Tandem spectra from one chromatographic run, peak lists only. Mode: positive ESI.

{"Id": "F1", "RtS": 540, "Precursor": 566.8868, "mass": [149.021, 151.152, 158.964, 184.892, 185.889, 202.109, 222.105, 226.949, 227.200, 243.087, 247.229, 250.000, 282.285, 282.883, 298.357, 310.291, 311.277, 314.223, 327.161, 341.267, 350.175, 357.163, 393.204, 394.238, 416.436, 442.402, 467.339, 488.462, 502.342, 547.337, 563.374, 563.827, 564.374, 565.170, 565.283, 565.340], "intensity": [27, 32, 71, 21, 26, 27, 24, 100, 30, 21, 27, 30, 24, 29, 21, 27, 30, 34, 30, 26, 20, 25, 21, 25, 27, 25, 25, 20, 22, 25, 70, 35, 70, 25, 24, 24]}

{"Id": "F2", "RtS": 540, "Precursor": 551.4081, "mass": [109.098, 118.052, 148.128, 155.063, 174.130, 175.008, 186.087, 194.097, 198.099, 214.964, 216.095, 237.251, 246.128, 266.997, 280.144, 285.261, 287.140, 299.052, 311.262, 324.843, 342.305, 370.201, 370.956, 371.224, 401.982, 424.132, 479.212, 491.308, 507.723, 509.415, 525.319, 548.292, 548.348, 548.475, 548.836, 549.364], "intensity": [83, 89, 64, 98, 91, 58, 75, 81, 83, 83, 75, 89, 58, 79, 62, 60, 55, 57, 83, 79, 68, 66, 68, 57, 74, 70, 62, 58, 72, 77, 64, 68, 100, 70, 77, 77]}

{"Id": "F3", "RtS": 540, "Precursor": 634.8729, "mass": [90.977, 107.966, 135.081, 158.964, 168.943, 184.889, 202.865, 226.952, 227.951, 243.944, 244.968, 247.013, 275.886, 341.102, 349.122, 362.926, 381.180, 395.267, 406.015, 411.144, 531.266, 537.440, 548.343, 557.427, 566.723, 593.365, 593.403, 593.491, 611.316, 631.559, 632.451, 633.126], "intensity": [15, 15, 19, 82, 16, 16, 21, 100, 17, 18, 17, 21, 17, 20, 17, 16, 21, 16, 13, 14, 14, 14, 18, 14, 19, 17, 17, 14, 17, 16, 16, 18]}

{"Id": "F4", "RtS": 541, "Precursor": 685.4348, "mass": [126.057, 136.100, 147.071, 148.062, 149.042, 158.964, 207.030, 211.007, 211.085, 226.040, 226.949, 240.094, 245.192, 281.054, 285.009, 289.109, 299.063, 341.016, 342.015, 355.073, 359.030, 361.031, 423.123, 429.080, 433.087, 485.378, 498.369, 517.373, 536.115, 545.340, 625.829, 650.404, 682.407, 683.119, 683.435, 685.431], "intensity": [7, 8, 7, 7, 6, 6, 6, 7, 6, 6, 8, 10, 7, 13, 13, 7, 6, 15, 17, 22, 32, 14, 6, 11, 7, 6, 6, 6, 7, 7, 6, 7, 7, 7, 8, 100]}

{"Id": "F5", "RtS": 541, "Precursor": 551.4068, "mass": [125.154, 128.952, 129.985, 139.822, 156.075, 156.112, 166.082, 172.108, 174.937, 184.975, 195.079, 211.146, 226.953, 239.106, 270.281, 293.205, 298.340, 313.185, 315.186, 341.049, 345.819, 370.223, 378.197, 380.135, 383.207, 459.253, 482.239, 483.249, 489.077, 496.278, 505.839, 509.975, 521.783, 527.939, 551.412], "intensity": [12, 31, 31, 17, 16, 15, 13, 13, 14, 22, 12, 20, 20, 14, 15, 12, 47, 22, 18, 13, 24, 13, 13, 14, 14, 12, 20, 13, 15, 18, 13, 17, 18, 17, 100]}

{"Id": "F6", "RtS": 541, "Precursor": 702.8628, "mass": [106.947, 146.102, 151.144, 158.961, 158.985, 226.950, 227.121, 235.094, 259.940, 261.074, 265.954, 294.925, 301.206, 304.167, 307.104, 325.000, 362.931, 364.212, 366.133, 371.124, 389.242, 424.217, 437.179, 438.174, 440.803, 471.382, 580.642, 633.926, 655.429, 656.953, 657.754, 664.330, 684.426, 687.001, 698.989, 700.479], "intensity": [9, 10, 10, 47, 9, 100, 9, 9, 9, 9, 9, 11, 9, 11, 9, 9, 10, 12, 9, 9, 9, 11, 10, 9, 10, 9, 14, 10, 12, 10, 9, 10, 10, 10, 9, 11]}

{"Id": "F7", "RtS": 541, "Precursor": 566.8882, "mass": [107.969, 110.946, 119.079, 122.124, 138.102, 158.964, 173.130, 177.134, 197.990, 204.079, 224.877, 226.949, 230.079, 252.887, 255.092, 270.042, 279.152, 283.294, 298.212, 310.304, 311.293, 345.145, 379.208, 380.139, 437.882, 438.191, 451.363, 477.265, 489.289, 563.378, 563.490, 564.382, 564.473, 565.329, 565.337, 565.384], "intensity": [15, 12, 14, 14, 11, 100, 12, 15, 10, 15, 15, 62, 12, 11, 17, 11, 11, 9, 9, 11, 11, 11, 16, 9, 11, 12, 13, 10, 12, 38, 11, 19, 11, 12, 11, 20]}

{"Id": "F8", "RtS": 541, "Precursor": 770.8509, "mass": [124.087, 130.992, 147.114, 154.142, 156.987, 158.961, 197.970, 198.982, 226.948, 229.000, 265.962, 291.880, 324.896, 331.146, 336.971, 362.917, 427.869, 430.917, 471.063, 485.058, 531.301, 533.363, 555.393, 591.406, 592.384, 598.582, 655.505, 685.113, 692.107, 711.001, 726.518, 732.793, 736.488, 767.492, 768.503, 768.680], "intensity": [22, 17, 17, 19, 16, 48, 16, 16, 100, 21, 19, 19, 19, 19, 21, 37, 19, 20, 18, 28, 20, 16, 25, 17, 15, 15, 15, 20, 18, 22, 24, 19, 21, 22, 21, 17]}

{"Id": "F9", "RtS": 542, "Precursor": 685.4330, "mass": [129.987, 147.116, 149.042, 167.053, 224.070, 225.042, 225.203, 226.039, 226.949, 239.092, 266.989, 271.983, 281.054, 295.110, 304.088, 304.991, 328.000, 334.164, 341.018, 343.001, 345.968, 355.069, 356.063, 359.028, 361.010, 401.987, 402.982, 404.961, 418.986, 429.084, 429.280, 430.927, 621.442, 681.723, 683.438, 685.437], "intensity": [7, 6, 6, 11, 7, 10, 6, 6, 13, 16, 5, 7, 10, 6, 5, 6, 5, 7, 19, 11, 6, 16, 12, 12, 5, 8, 5, 5, 7, 13, 8, 5, 6, 6, 6, 100]}

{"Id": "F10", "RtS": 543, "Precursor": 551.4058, "mass": [129.985, 141.049, 142.167, 149.062, 152.061, 174.122, 197.976, 208.057, 216.921, 225.042, 246.191, 276.081, 280.994, 287.157, 296.329, 296.764, 298.337, 299.341, 301.155, 313.183, 317.172, 332.946, 369.126, 369.222, 370.171, 414.335, 430.848, 431.245, 443.080, 482.407, 513.423, 527.401, 541.379, 544.914, 548.409, 549.326], "intensity": [66, 53, 64, 71, 69, 60, 66, 47, 56, 50, 49, 61, 49, 79, 66, 63, 59, 51, 56, 46, 50, 61, 76, 59, 61, 54, 50, 69, 53, 50, 47, 56, 66, 47, 47, 100]}

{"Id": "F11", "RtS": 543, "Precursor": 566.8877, "mass": [129.985, 134.095, 143.084, 158.962, 162.940, 181.093, 202.896, 211.138, 226.953, 227.020, 242.867, 261.133, 282.279, 298.911, 310.322, 327.337, 353.299, 363.344, 464.310, 497.300, 507.337, 516.203, 522.385, 523.254, 524.307, 525.930, 530.344, 563.368, 564.317, 564.369, 564.607, 564.820, 565.346], "intensity": [24, 24, 27, 100, 24, 24, 22, 25, 73, 30, 27, 24, 28, 26, 20, 21, 24, 18, 28, 25, 24, 16, 24, 20, 25, 37, 25, 64, 23, 59, 24, 22, 17]}

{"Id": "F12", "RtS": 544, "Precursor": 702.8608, "mass": [100.023, 122.089, 158.964, 173.084, 174.956, 182.050, 198.178, 213.990, 226.950, 227.958, 235.275, 237.160, 239.091, 242.948, 275.107, 297.087, 337.228, 355.147, 362.932, 396.741, 416.941, 468.321, 480.049, 486.416, 508.316, 539.372, 547.380, 589.324, 591.385, 617.019, 628.403, 645.346, 646.361, 663.056, 698.976, 699.945], "intensity": [26, 31, 81, 30, 30, 33, 26, 26, 100, 25, 25, 36, 30, 29, 25, 41, 29, 24, 49, 25, 27, 32, 24, 28, 28, 32, 27, 30, 25, 25, 24, 25, 26, 31, 25, 27]}

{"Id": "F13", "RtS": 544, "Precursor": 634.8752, "mass": [120.988, 121.104, 129.994, 139.049, 147.112, 158.962, 174.948, 188.948, 204.066, 225.072, 226.949, 227.954, 240.958, 242.946, 292.028, 311.295, 364.206, 409.145, 409.267, 411.148, 448.076, 550.261, 553.324, 565.488, 582.224, 590.523, 590.741, 592.353, 592.457, 594.418, 596.487, 612.474, 630.026, 631.426, 632.446, 633.107], "intensity": [16, 17, 15, 18, 18, 44, 17, 14, 15, 20, 100, 14, 20, 17, 15, 21, 17, 15, 14, 22, 15, 15, 17, 17, 15, 16, 20, 15, 18, 15, 16, 15, 22, 19, 18, 15]}

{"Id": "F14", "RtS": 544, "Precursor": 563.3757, "mass": [128.986, 131.011, 153.994, 158.965, 165.018, 174.091, 191.183, 197.974, 215.128, 219.915, 226.953, 230.951, 282.263, 293.871, 309.324, 310.298, 329.180, 359.206, 376.841, 383.220, 397.209, 406.907, 409.138, 434.285, 439.293, 444.292, 455.463, 459.162, 501.250, 503.762, 523.278, 524.376, 538.300, 560.518, 561.392, 563.377], "intensity": [12, 11, 11, 32, 12, 11, 18, 13, 12, 13, 27, 16, 12, 11, 10, 10, 11, 11, 10, 14, 14, 12, 12, 16, 12, 15, 12, 12, 10, 11, 10, 11, 17, 14, 23, 100]}

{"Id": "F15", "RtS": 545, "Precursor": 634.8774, "mass": [90.979, 112.877, 122.104, 129.985, 158.967, 162.940, 168.938, 175.147, 215.060, 216.915, 226.948, 227.951, 228.284, 240.956, 242.962, 243.972, 284.276, 291.177, 307.083, 310.318, 369.668, 403.216, 404.280, 420.226, 421.308, 448.197, 486.304, 577.319, 577.385, 593.480, 603.325, 604.861, 616.211, 632.433, 632.909, 633.365], "intensity": [25, 18, 20, 15, 58, 16, 19, 15, 20, 21, 100, 18, 15, 66, 15, 21, 18, 17, 17, 15, 17, 16, 18, 19, 16, 24, 19, 15, 24, 16, 19, 28, 21, 21, 29, 17]}

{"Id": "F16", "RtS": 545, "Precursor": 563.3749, "mass": [92.887, 121.090, 139.065, 146.102, 158.969, 174.910, 204.908, 209.158, 212.159, 226.951, 234.859, 260.894, 265.181, 273.168, 282.283, 296.109, 310.309, 322.243, 329.064, 345.212, 360.858, 382.926, 392.698, 411.297, 437.271, 500.767, 514.932, 521.397, 522.379, 529.349, 533.317, 548.473, 560.310, 561.300, 561.385, 563.374], "intensity": [11, 11, 10, 13, 23, 10, 9, 11, 12, 16, 9, 9, 8, 8, 12, 8, 17, 10, 10, 8, 8, 8, 8, 12, 9, 12, 8, 11, 8, 8, 10, 11, 11, 9, 8, 100]}

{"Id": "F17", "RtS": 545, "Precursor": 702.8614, "mass": [106.953, 128.844, 131.900, 137.969, 155.060, 158.962, 184.882, 189.047, 225.044, 226.948, 281.049, 294.867, 337.186, 347.034, 382.915, 410.805, 431.781, 448.770, 458.239, 487.327, 531.306, 584.404, 591.413, 597.586, 645.363, 664.337, 677.694, 681.482, 685.604, 688.515, 688.692, 698.963, 700.000, 700.444, 700.495, 700.848], "intensity": [25, 24, 21, 24, 25, 38, 22, 31, 21, 100, 23, 24, 27, 26, 21, 19, 26, 22, 22, 28, 22, 21, 23, 19, 29, 32, 25, 22, 21, 19, 25, 23, 19, 36, 20, 29]}

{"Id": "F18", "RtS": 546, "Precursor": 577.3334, "mass": [84.108, 122.836, 129.989, 145.953, 156.016, 168.936, 170.932, 178.942, 224.976, 226.944, 230.923, 240.799, 240.956, 241.961, 242.958, 243.972, 247.804, 253.866, 291.191, 296.856, 346.793, 351.166, 384.861, 398.255, 409.135, 411.143, 442.828, 489.324, 524.816, 557.464, 567.329, 574.459, 574.558, 575.380, 575.417, 577.338], "intensity": [29, 27, 30, 29, 30, 34, 30, 24, 22, 23, 30, 22, 82, 22, 100, 29, 36, 29, 31, 22, 29, 21, 29, 23, 77, 54, 24, 22, 24, 26, 21, 29, 30, 29, 32, 40]}

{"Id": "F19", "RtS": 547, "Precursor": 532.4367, "mass": [66.048, 105.004, 115.022, 125.120, 129.987, 133.077, 139.909, 143.014, 144.021, 145.014, 145.095, 166.087, 181.172, 185.121, 200.143, 226.956, 234.972, 242.925, 259.119, 269.872, 273.174, 285.801, 306.190, 311.865, 336.809, 338.239, 367.054, 369.797, 381.793, 408.773, 426.803, 481.037, 495.404, 512.278, 529.302, 530.314], "intensity": [22, 48, 49, 23, 20, 26, 26, 100, 19, 24, 22, 23, 22, 24, 30, 24, 22, 22, 20, 23, 20, 24, 22, 22, 22, 27, 19, 24, 20, 21, 24, 23, 22, 23, 19, 22]}

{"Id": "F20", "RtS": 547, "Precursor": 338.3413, "mass": [82.073, 98.107, 100.071, 105.846, 106.063, 111.076, 111.115, 112.123, 113.109, 121.099, 157.168, 169.169, 180.920, 182.186, 184.109, 184.199, 188.125, 190.959, 198.861, 201.009, 201.814, 208.108, 210.136, 217.172, 234.109, 238.165, 293.214, 304.285, 310.156, 310.879, 313.146, 313.301, 321.143, 335.146, 336.116, 338.344], "intensity": [51, 45, 59, 59, 46, 42, 53, 54, 37, 49, 36, 45, 42, 52, 100, 40, 52, 57, 57, 46, 41, 40, 59, 52, 37, 31, 57, 45, 55, 63, 41, 23, 28, 40, 36, 47]}

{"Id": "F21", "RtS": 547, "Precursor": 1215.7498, "mass": [129.987, 158.963, 183.920, 219.174, 221.080, 226.949, 265.968, 267.005, 268.962, 278.862, 292.928, 296.907, 313.358, 362.947, 369.801, 380.821, 430.916, 454.225, 464.896, 470.988, 537.370, 552.399, 555.176, 646.753, 701.448, 702.481, 703.399, 753.726, 765.041, 787.505, 832.341, 854.659, 987.016, 1187.513, 1196.852, 1215.736], "intensity": [17, 18, 21, 13, 14, 43, 14, 16, 14, 17, 13, 17, 17, 17, 21, 14, 14, 16, 18, 13, 21, 15, 16, 15, 17, 19, 17, 15, 22, 15, 15, 17, 15, 15, 16, 100]}

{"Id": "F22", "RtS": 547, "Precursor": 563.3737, "mass": [101.053, 103.096, 108.090, 122.091, 122.877, 157.990, 158.968, 176.969, 203.065, 224.886, 226.945, 273.125, 282.266, 310.289, 310.314, 311.321, 321.871, 327.188, 357.142, 359.864, 367.348, 369.202, 378.293, 389.206, 445.285, 465.243, 498.102, 505.341, 548.513, 560.564, 561.299, 561.338, 561.389, 561.482, 561.808, 563.378], "intensity": [24, 19, 18, 16, 17, 23, 20, 17, 27, 17, 19, 18, 18, 20, 17, 17, 22, 15, 27, 14, 15, 21, 19, 23, 18, 19, 16, 16, 17, 16, 20, 17, 34, 14, 28, 100]}

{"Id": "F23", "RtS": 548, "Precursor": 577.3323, "mass": [116.054, 120.085, 123.983, 150.091, 158.960, 168.936, 170.934, 179.931, 191.171, 196.944, 216.902, 222.956, 224.946, 226.949, 240.958, 242.956, 249.065, 284.854, 293.703, 306.874, 308.882, 317.193, 357.264, 391.858, 409.149, 410.138, 411.153, 413.156, 464.155, 464.301, 519.313, 528.543, 552.984, 561.286, 574.309, 577.327], "intensity": [16, 21, 17, 21, 16, 59, 15, 18, 17, 33, 20, 20, 18, 19, 100, 45, 20, 19, 18, 19, 19, 19, 21, 17, 42, 30, 42, 14, 15, 15, 14, 17, 18, 14, 18, 34]}

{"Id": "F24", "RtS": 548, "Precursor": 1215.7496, "mass": [158.965, 216.911, 227.965, 243.937, 244.927, 254.256, 265.966, 266.989, 301.891, 328.093, 347.026, 352.024, 360.858, 362.906, 402.908, 424.726, 430.907, 470.212, 471.784, 530.192, 537.393, 538.395, 552.367, 559.401, 606.923, 611.064, 630.058, 640.709, 646.658, 685.780, 686.453, 701.434, 874.919, 911.590, 1072.666, 1215.733], "intensity": [18, 21, 30, 20, 20, 22, 22, 19, 23, 25, 22, 31, 22, 22, 20, 26, 27, 28, 19, 22, 24, 23, 21, 23, 25, 19, 22, 22, 20, 30, 19, 26, 19, 21, 23, 100]}

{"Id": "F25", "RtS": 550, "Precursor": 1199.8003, "mass": [149.057, 178.919, 193.809, 200.953, 357.035, 379.915, 385.139, 409.246, 430.832, 441.531, 442.846, 479.268, 492.328, 503.788, 516.791, 519.754, 537.394, 537.465, 537.814, 538.394, 539.394, 540.400, 592.778, 619.399, 660.828, 685.303, 685.433, 686.137, 686.439, 701.788, 704.411, 732.423, 780.715, 1022.451, 1151.802, 1183.667], "intensity": [9, 9, 10, 9, 8, 7, 8, 8, 7, 10, 8, 8, 7, 10, 8, 8, 100, 12, 8, 80, 18, 22, 8, 8, 11, 9, 65, 7, 17, 7, 9, 7, 9, 9, 7, 8]}

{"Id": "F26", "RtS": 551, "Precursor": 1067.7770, "mass": [192.810, 195.932, 202.973, 226.945, 228.257, 243.938, 294.933, 306.892, 313.185, 314.191, 324.868, 353.756, 369.216, 415.970, 430.914, 434.845, 458.927, 530.900, 537.387, 537.704, 538.390, 539.396, 551.405, 552.423, 553.371, 554.358, 554.393, 555.358, 556.390, 559.513, 581.402, 592.730, 713.926, 809.897, 846.230, 1054.586], "intensity": [15, 14, 16, 15, 14, 19, 13, 12, 16, 12, 12, 16, 18, 16, 12, 12, 20, 18, 100, 12, 65, 19, 51, 31, 82, 30, 13, 20, 12, 15, 14, 14, 14, 13, 13, 15]}

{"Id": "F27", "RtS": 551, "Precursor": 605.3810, "mass": [190.935, 198.035, 200.948, 222.945, 225.126, 236.930, 242.898, 260.815, 265.954, 270.937, 277.224, 285.793, 288.819, 288.927, 330.120, 348.182, 366.828, 397.780, 402.290, 435.227, 446.960, 460.408, 477.401, 509.043, 509.941, 516.321, 537.399, 538.046, 538.395, 539.404, 565.422, 567.364, 602.486, 603.390, 603.428, 603.473], "intensity": [13, 13, 15, 17, 17, 16, 15, 10, 11, 11, 11, 15, 17, 12, 11, 15, 10, 19, 12, 14, 15, 17, 12, 14, 15, 10, 100, 11, 39, 13, 11, 15, 10, 12, 13, 11]}

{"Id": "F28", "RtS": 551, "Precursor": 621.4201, "mass": [97.123, 102.912, 168.939, 170.938, 175.981, 182.886, 182.938, 188.951, 192.178, 207.031, 210.973, 222.970, 240.957, 241.973, 242.953, 243.964, 245.976, 268.952, 273.021, 284.936, 330.116, 335.104, 340.340, 409.144, 410.116, 410.141, 411.142, 557.306, 561.510, 577.326, 578.335, 578.370, 579.341, 579.470, 580.330, 621.416], "intensity": [19, 18, 19, 43, 17, 18, 17, 21, 23, 17, 17, 17, 100, 20, 83, 17, 18, 17, 18, 17, 21, 18, 31, 52, 17, 34, 33, 17, 17, 44, 47, 28, 25, 17, 26, 24]}

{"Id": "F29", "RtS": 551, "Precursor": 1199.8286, "mass": [242.929, 250.914, 254.051, 267.872, 307.098, 314.799, 333.106, 345.927, 347.907, 375.289, 387.060, 459.025, 496.249, 529.296, 537.393, 538.399, 539.404, 540.362, 540.404, 542.714, 552.346, 664.451, 665.462, 683.211, 685.437, 685.510, 686.451, 687.413, 688.653, 731.428, 816.583, 918.729, 994.352, 1194.100, 1195.771, 1197.757], "intensity": [8, 8, 10, 8, 7, 9, 8, 6, 7, 6, 8, 6, 6, 6, 100, 30, 9, 7, 8, 6, 9, 6, 7, 7, 36, 7, 21, 8, 6, 6, 10, 7, 8, 7, 6, 6]}

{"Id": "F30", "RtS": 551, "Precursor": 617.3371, "mass": [100.075, 113.059, 144.955, 149.062, 162.940, 168.937, 168.968, 170.938, 177.036, 180.023, 180.941, 182.943, 186.950, 200.849, 214.961, 219.172, 220.992, 222.948, 222.990, 236.951, 240.958, 241.959, 242.957, 245.020, 251.128, 254.975, 259.031, 259.146, 318.056, 350.123, 360.115, 409.142, 410.152, 577.333, 578.334, 579.332], "intensity": [16, 16, 19, 17, 20, 33, 16, 26, 15, 16, 15, 15, 15, 19, 16, 20, 17, 29, 19, 15, 100, 23, 64, 17, 15, 15, 15, 19, 17, 16, 16, 26, 25, 52, 16, 44]}

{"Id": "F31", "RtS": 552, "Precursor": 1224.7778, "mass": [189.198, 190.814, 222.948, 240.959, 242.954, 328.909, 409.142, 410.168, 411.162, 412.152, 441.352, 444.859, 479.914, 499.042, 515.322, 537.363, 537.401, 538.387, 549.636, 574.488, 577.144, 577.334, 577.421, 578.334, 578.790, 579.325, 580.329, 582.343, 584.276, 600.602, 707.950, 709.377, 710.385, 710.574, 711.359, 711.390], "intensity": [16, 12, 13, 13, 16, 20, 25, 13, 13, 20, 12, 13, 13, 12, 12, 12, 11, 11, 16, 11, 12, 100, 13, 27, 14, 48, 38, 14, 11, 11, 13, 33, 15, 11, 18, 43]}

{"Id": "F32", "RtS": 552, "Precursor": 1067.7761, "mass": [135.987, 149.823, 208.885, 209.083, 226.949, 230.999, 313.178, 314.177, 345.238, 375.262, 378.798, 410.850, 480.380, 481.318, 485.822, 527.487, 535.545, 537.149, 537.392, 538.178, 538.384, 539.387, 539.405, 549.411, 551.412, 552.396, 553.369, 554.376, 555.362, 590.072, 602.377, 733.769, 737.959, 822.644, 863.483, 890.757], "intensity": [15, 9, 11, 9, 12, 19, 32, 9, 15, 11, 13, 10, 10, 10, 12, 10, 10, 11, 79, 9, 54, 10, 14, 12, 24, 29, 100, 30, 23, 12, 10, 11, 11, 14, 10, 11]}

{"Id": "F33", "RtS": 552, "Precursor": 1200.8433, "mass": [197.103, 218.924, 221.091, 369.206, 411.722, 414.221, 427.072, 436.501, 439.150, 444.858, 459.241, 464.035, 497.304, 500.772, 537.391, 538.396, 538.451, 539.181, 539.390, 540.383, 541.059, 552.709, 574.305, 595.276, 663.454, 672.245, 678.613, 685.425, 686.136, 686.447, 687.437, 735.474, 791.714, 935.478, 960.783, 1186.276], "intensity": [11, 12, 9, 13, 10, 8, 10, 8, 10, 9, 10, 10, 8, 9, 100, 59, 14, 11, 16, 20, 9, 10, 11, 10, 9, 9, 9, 51, 10, 20, 20, 11, 9, 10, 11, 11]}

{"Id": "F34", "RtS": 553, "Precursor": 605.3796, "mass": [107.099, 134.933, 136.163, 148.935, 151.139, 164.930, 188.987, 259.312, 265.960, 286.688, 295.846, 311.290, 328.119, 329.115, 334.826, 367.720, 369.210, 371.750, 375.235, 384.182, 390.040, 405.357, 407.179, 413.849, 464.473, 472.529, 472.758, 505.294, 516.759, 518.393, 529.267, 533.056, 537.394, 538.388, 539.404, 603.410], "intensity": [27, 25, 25, 31, 26, 24, 19, 19, 20, 28, 16, 29, 26, 26, 21, 31, 18, 22, 35, 23, 20, 23, 23, 26, 25, 18, 24, 16, 18, 28, 29, 23, 100, 58, 28, 25]}

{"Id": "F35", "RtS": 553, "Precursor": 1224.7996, "mass": [145.823, 186.938, 222.959, 226.951, 240.962, 251.210, 288.913, 345.904, 403.112, 410.134, 411.143, 412.134, 433.434, 450.738, 537.392, 538.396, 539.222, 563.274, 576.865, 577.332, 578.334, 579.328, 580.226, 580.337, 581.175, 581.345, 692.564, 709.385, 710.388, 711.357, 711.371, 711.671, 712.392, 713.369, 879.748, 948.637], "intensity": [18, 23, 19, 18, 36, 17, 16, 17, 19, 15, 30, 15, 20, 16, 24, 16, 16, 16, 17, 100, 92, 70, 16, 62, 17, 21, 21, 28, 35, 24, 33, 20, 44, 18, 19, 17]}

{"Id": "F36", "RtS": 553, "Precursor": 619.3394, "mass": [143.013, 148.955, 161.103, 162.929, 168.937, 170.936, 191.001, 196.949, 204.960, 218.968, 219.004, 222.951, 224.937, 224.967, 235.009, 235.879, 240.958, 242.957, 279.828, 288.065, 300.903, 302.092, 310.325, 329.114, 331.105, 337.132, 345.919, 385.154, 391.146, 409.145, 411.142, 423.144, 577.329, 578.341, 579.317, 601.679], "intensity": [10, 12, 12, 12, 16, 11, 10, 10, 10, 10, 12, 10, 9, 10, 10, 11, 100, 30, 10, 11, 9, 11, 10, 19, 11, 12, 14, 9, 10, 30, 14, 11, 37, 14, 19, 12]}

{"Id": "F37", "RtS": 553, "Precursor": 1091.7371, "mass": [168.934, 227.944, 240.926, 240.957, 242.966, 263.728, 298.883, 360.768, 409.150, 410.148, 411.144, 412.158, 436.730, 438.775, 464.777, 483.810, 515.185, 538.395, 561.664, 574.315, 575.482, 575.943, 577.332, 578.333, 578.401, 578.898, 579.337, 579.401, 580.325, 581.345, 630.359, 685.401, 756.529, 775.645, 806.681, 866.972], "intensity": [12, 10, 11, 27, 17, 13, 11, 11, 28, 14, 16, 10, 13, 10, 11, 11, 11, 18, 11, 9, 12, 10, 68, 25, 9, 11, 100, 10, 24, 12, 11, 10, 11, 10, 11, 11]}

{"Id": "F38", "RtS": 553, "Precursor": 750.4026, "mass": [123.118, 133.101, 147.113, 203.182, 231.017, 238.147, 269.102, 330.934, 331.149, 335.071, 369.195, 387.210, 389.212, 405.017, 412.001, 432.117, 471.151, 473.161, 515.272, 562.368, 631.413, 653.306, 653.352, 654.318, 693.348, 694.357, 695.336, 695.805, 696.358, 696.409, 709.380, 710.384, 711.379, 712.377, 713.376, 714.878], "intensity": [6, 6, 7, 6, 7, 6, 6, 6, 8, 6, 7, 15, 8, 8, 6, 6, 6, 7, 7, 6, 8, 12, 9, 7, 46, 20, 16, 6, 9, 7, 100, 60, 31, 22, 10, 7]}

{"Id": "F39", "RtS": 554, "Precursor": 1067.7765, "mass": [182.085, 184.091, 184.894, 232.896, 263.195, 301.200, 313.172, 352.899, 370.209, 400.818, 403.836, 442.841, 526.725, 537.085, 537.307, 537.387, 538.087, 538.290, 538.391, 539.404, 551.344, 551.400, 551.408, 552.413, 553.365, 553.454, 554.368, 555.371, 555.418, 556.388, 584.694, 634.329, 634.705, 650.710, 670.425, 698.943], "intensity": [20, 22, 21, 19, 21, 16, 22, 18, 21, 16, 20, 18, 17, 17, 16, 88, 19, 21, 71, 35, 17, 29, 31, 44, 100, 20, 66, 54, 32, 17, 17, 18, 17, 16, 19, 21]}

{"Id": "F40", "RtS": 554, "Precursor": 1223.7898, "mass": [122.922, 123.952, 170.940, 211.902, 240.954, 243.957, 279.162, 313.095, 366.385, 409.153, 410.144, 411.146, 412.146, 457.950, 494.366, 503.315, 506.683, 524.776, 537.390, 538.377, 538.386, 547.682, 577.331, 578.320, 578.349, 579.334, 580.324, 598.788, 634.885, 707.616, 709.372, 710.378, 711.381, 1044.056, 1199.758, 1218.785], "intensity": [19, 33, 18, 17, 18, 18, 17, 20, 18, 16, 21, 26, 16, 15, 20, 17, 17, 16, 62, 18, 17, 19, 100, 22, 26, 66, 66, 16, 16, 29, 41, 28, 21, 18, 17, 18]}

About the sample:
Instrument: maXis
Dose: 10 µM
Extract: methanol
Run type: standard
Project: NIH Pharmacologically Active Library
